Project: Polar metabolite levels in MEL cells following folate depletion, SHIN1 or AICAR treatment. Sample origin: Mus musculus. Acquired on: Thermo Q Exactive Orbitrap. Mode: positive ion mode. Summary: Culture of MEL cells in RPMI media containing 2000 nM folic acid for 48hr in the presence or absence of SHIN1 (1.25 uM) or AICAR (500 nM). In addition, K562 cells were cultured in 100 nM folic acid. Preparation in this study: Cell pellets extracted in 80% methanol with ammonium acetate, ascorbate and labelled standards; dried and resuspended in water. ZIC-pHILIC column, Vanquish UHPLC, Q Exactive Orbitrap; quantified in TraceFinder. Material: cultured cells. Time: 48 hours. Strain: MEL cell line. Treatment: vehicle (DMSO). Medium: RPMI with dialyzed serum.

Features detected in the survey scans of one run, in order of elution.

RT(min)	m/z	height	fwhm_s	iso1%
8.35	204.064	5.0e5	11	-
8.35	164.995	5.0e5	14	-
8.35	139.050	4.9e5	16	-
8.35	121.040	4.5e5	11	-
8.35	365.099	4.4e5	10	-
8.35	291.119	4.3e5	27	-
8.35	168.077	4.1e5	16	-
8.35	230.042	4.0e5	9	-
8.37	271.056	3.5e5	13	-
8.39	177.088	1.5e6	11	-
8.39	88.039	8.0e5	11	-
8.39	186.076	6.3e5	11	-
8.41	424.122	9.1e5	8	-
8.41	413.063	8.6e5	9	15
8.41	285.014	3.0e5	11	-
8.43	160.061	2.3e6	14	-
8.43	173.021	1.9e6	9	-
8.43	391.081	1.2e6	9	17
8.43	214.071	9.3e5	16	-
8.43	321.093	8.8e5	14	24
8.43	189.037	7.9e5	11	-
8.43	98.984	7.2e5	11	-
8.43	243.061	6.0e5	20	-
8.43	171.040	5.3e5	27	-
8.43	263.087	5.2e5	27	-
8.43	458.131	5.1e5	8	-
8.43	245.113	3.7e5	14	-
8.43	288.083	3.4e5	16	-
8.43	458.077	3.2e5	11	-
8.43	334.983	3.2e5	12	-
8.43	227.103	3.1e5	18	-
8.43	328.124	2.9e5	10	-
8.43	407.041	2.9e5	8	-
8.45	319.009	2.2e6	11	8
8.45	297.040	8.2e5	12	-
8.45	311.029	7.3e5	14	5
8.45	295.051	6.7e5	14	20
8.45	447.068	5.9e5	14	8
8.45	450.091	4.9e5	9	10
8.45	455.047	4.7e5	9	10
8.45	303.082	3.6e5	23	-
8.45	301.103	3.6e5	16	-
8.45	392.119	3.0e5	22	-
8.45	378.114	3.0e5	9	-
8.47	119.034	2.0e6	14	-
8.47	137.045	1.6e6	14	-
8.47	281.068	1.4e6	17	8
8.47	297.027	1.0e6	12	-
8.47	351.104	9.9e5	17	-
8.47	278.087	9.8e5	25	-
8.47	442.117	7.7e5	10	7
8.47	259.006	6.4e5	10	-
8.47	218.048	5.5e5	14	-
8.47	91.039	5.2e5	11	-
8.47	263.057	4.4e5	16	-
8.47	373.088	3.5e5	23	-
8.47	390.097	3.3e5	10	-
8.47	315.119	3.1e5	10	-
8.47	280.072	3.1e5	14	-
8.47	315.038	3.0e5	14	-
8.47	223.027	3.0e5	11	-
8.47	441.121	2.9e5	12	-
8.48	257.077	1.5e6	14	11
8.48	273.072	5.6e5	16	-
8.50	332.065	1.8e6	12	10
8.50	293.098	1.2e6	22	12
8.50	143.045	9.5e5	14	-
8.50	337.020	8.3e5	15	-
8.50	268.066	7.0e5	17	-
8.50	122.027	5.3e5	11	-
8.50	338.108	3.1e5	24	-
8.50	132.102	3.0e5	36	-
8.54	201.016	1.4e6	11	-
8.54	302.053	1.3e6	18	-
8.54	319.023	1.2e6	17	11
8.54	495.140	1.1e6	17	24
8.54	190.071	9.8e5	18	-
8.54	325.031	7.6e5	9	-
8.54	372.141	5.2e5	18	-
8.54	471.127	4.4e5	11	-
8.54	400.126	3.4e5	18	-
8.54	318.027	3.3e5	14	-
8.54	273.022	3.0e5	14	-
8.58	201.051	2.1e6	11	-
8.58	407.094	2.0e6	10	18
8.58	574.095	1.3e6	18	-
8.58	229.082	9.2e5	20	-
8.58	261.072	7.6e5	14	-
8.58	194.066	6.9e5	16	-
8.58	349.077	6.6e5	12	-
8.58	182.045	5.5e5	18	-
8.58	319.077	4.7e5	16	-
8.58	212.084	4.2e5	30	-
8.58	264.072	4.1e5	26	-
8.58	219.109	4.0e5	9	-
8.58	322.077	4.0e5	17	-
8.58	325.052	3.6e5	11	-
8.58	188.019	3.6e5	11	-
8.58	348.140	3.5e5	15	-
8.58	330.130	3.4e5	16	-
